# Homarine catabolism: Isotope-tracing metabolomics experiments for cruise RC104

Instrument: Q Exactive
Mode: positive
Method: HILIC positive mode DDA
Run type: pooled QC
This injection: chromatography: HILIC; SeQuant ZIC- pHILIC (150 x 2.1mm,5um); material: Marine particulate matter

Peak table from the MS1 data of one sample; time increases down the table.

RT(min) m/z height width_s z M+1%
23.09 198.009 2.9e4 17 - -
23.09 260.997 2.9e4 402 - -
23.09 255.962 1.2e4 81 - -
23.09 396.970 9.6e3 54 - -
23.09 172.116 6.6e3 11 - -
23.09 192.958 6.5e3 38 - -
23.12 182.032 4.5e4 75 - -
23.12 175.981 3.1e4 99 - -
23.12 236.074 2.0e4 48 - -
23.12 201.039 1.7e4 41 - -
23.12 233.972 1.5e4 59 - -
23.12 226.021 1.2e4 62 - -
23.14 219.971 3.8e4 242 - -
23.14 239.021 2.9e4 52 - -
23.14 178.014 2.3e4 61 - -
23.14 269.010 2.2e4 73 - -
23.14 233.980 2.0e4 58 - -
23.14 249.981 1.3e4 61 - -
23.14 159.016 9.7e3 51 - -
23.14 311.966 9.7e3 357 - -
23.14 271.008 8.8e3 47 - -
23.14 204.901 8.6e3 76 - -
23.14 192.954 7.4e3 22 - -
23.14 242.996 6.8e3 17 - -
23.16 231.983 7.0e4 480 - -
23.16 247.960 3.9e4 66 - -
23.16 240.998 3.9e4 497 - -
23.16 284.988 3.7e4 86 - -
23.16 314.998 2.0e4 98 - -
23.16 259.021 2.0e4 141 - -
23.16 140.067 1.7e4 50 - -
23.16 300.965 1.5e4 61 - -
23.16 142.004 1.4e4 72 - -
23.16 188.923 1.1e4 81 - -
23.16 241.010 1.1e4 94 - -
23.16 227.018 1.0e4 75 - -
23.16 160.012 1.0e4 42 - -
23.16 222.024 7.8e3 8 - -
23.16 317.929 6.7e3 11 - -
23.16 116.127 6.5e3 13 - -
